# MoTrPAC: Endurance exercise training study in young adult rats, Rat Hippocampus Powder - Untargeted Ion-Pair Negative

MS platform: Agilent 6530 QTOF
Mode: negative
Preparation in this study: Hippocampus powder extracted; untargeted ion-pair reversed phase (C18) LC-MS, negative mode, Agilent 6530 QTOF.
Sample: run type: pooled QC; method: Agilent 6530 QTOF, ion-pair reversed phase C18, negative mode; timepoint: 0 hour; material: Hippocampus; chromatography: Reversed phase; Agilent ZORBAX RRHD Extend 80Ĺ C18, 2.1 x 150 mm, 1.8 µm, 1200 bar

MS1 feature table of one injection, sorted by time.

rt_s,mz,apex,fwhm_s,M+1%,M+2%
457,602.979,9.1e2,15,-,-
457,467.029,8.9e2,8,-,-
458,497.004,2.1e3,14,-,-
458,644.989,1.5e3,6,-,-
458,457.150,1.3e3,18,-,-
458,514.116,1.0e3,17,-,-
458,752.982,1.0e3,10,-,-
458,299.159,1.0e3,18,-,-
458,474.141,9.2e2,14,-,-
458,574.963,9.0e2,8,-,-
459,340.995,2.0e3,17,-,-
459,710.994,1.6e3,10,-,-
459,374.992,1.5e3,16,-,-
459,606.975,1.4e3,45,-,-
459,600.954,1.2e3,14,-,-
459,390.144,1.2e3,23,-,-
459,682.949,1.1e3,11,-,-
459,446.963,1.1e3,13,-,-
460,469.029,2.9e3,28,-,-
460,546.991,2.9e3,12,-,-
460,214.182,2.7e3,19,-,-
460,562.986,2.2e3,27,-,-
460,305.023,2.0e3,10,-,-
460,482.985,1.8e3,10,-,-
460,640.954,1.5e3,7,-,-
460,578.165,1.5e3,15,-,-
460,704.976,1.4e3,16,-,-
460,540.972,1.4e3,17,-,-
460,542.192,1.2e3,16,-,-
460,658.939,9.9e2,19,-,-
460,496.163,9.5e2,19,-,-
460,549.025,9.3e2,16,-,-
461,59.015,2.9e3,11,-,-
461,545.014,2.2e3,16,-,-
461,234.976,2.0e3,10,-,-
461,456.994,1.9e3,16,-,-
461,622.971,1.8e3,11,-,-
461,551.030,1.7e3,11,-,-
461,627.016,1.2e3,15,-,-
461,698.944,9.8e2,9,-,-
461,744.994,9.6e2,37,-,-
461,746.966,9.6e2,27,-,-
461,483.980,9.4e2,6,-,-
461,607.951,9.2e2,22,-,-
461,618.178,9.2e2,15,-,-
461,804.959,8.8e2,16,-,-
462,604.975,2.6e3,13,-,-
462,454.174,2.4e3,16,38,-
462,141.017,2.4e3,12,-,-
462,460.191,2.3e3,10,-,-
462,296.185,2.1e3,15,-,-
462,622.978,1.9e3,18,-,-
462,536.177,1.6e3,17,-,-
462,472.145,1.6e3,19,-,-
462,554.150,1.4e3,13,-,-
462,670.977,1.1e3,14,69,-
462,382.984,9.9e2,9,-,-
462,792.997,9.7e2,12,-,-
462,675.020,9.6e2,14,-,-
462,392.965,9.4e2,16,-,-
463,387.026,3.5e3,12,-,-
463,660.168,1.8e3,13,-,-
463,762.967,1.2e3,10,-,-
463,464.988,1.2e3,36,-,-
463,588.981,1.0e3,13,-,-
463,740.938,9.9e2,10,-,-
463,215.922,9.2e2,22,-,-
463,751.009,8.8e2,15,-,-
464,628.992,2.6e3,14,-,-
464,378.188,2.0e3,13,-,-
464,440.968,1.8e3,6,-,-
464,467.023,1.4e3,5,-,-
465,299.006,2.2e3,11,-,-
468,589.977,1.6e3,10,-,-
468,483.965,9.1e2,7,-,-
469,425.973,1.3e3,8,-,-
473,429.990,1.9e3,9,-,-
474,754.024,3.1e3,7,19,-
474,971.098,2.4e3,5,-,-
474,422.953,2.2e3,6,-,-
474,427.013,2.1e3,7,-,-
474,524.980,1.8e3,9,-,-
474,770.989,1.0e3,8,-,-
474,713.008,9.0e2,8,-,-
475,345.011,3.8e3,9,16,-
475,993.081,3.2e3,5,34,18
475,420.997,2.5e3,8,-,-
475,839.002,1.9e3,6,-,-
475,492.985,1.7e3,8,-,-
475,1100.041,1.7e3,5,-,-
475,405.032,1.5e3,10,-,-
475,502.999,1.5e3,9,-,-
475,769.988,1.1e3,5,-,-
475,776.004,1.1e3,6,-,-
475,832.984,1.1e3,6,-,-
475,423.971,9.8e2,10,-,-
475,661.081,9.3e2,5,-,-
476,691.028,1.4e3,7,-,-
476,509.017,1.4e3,10,-,-
476,577.960,1.0e3,11,-,-
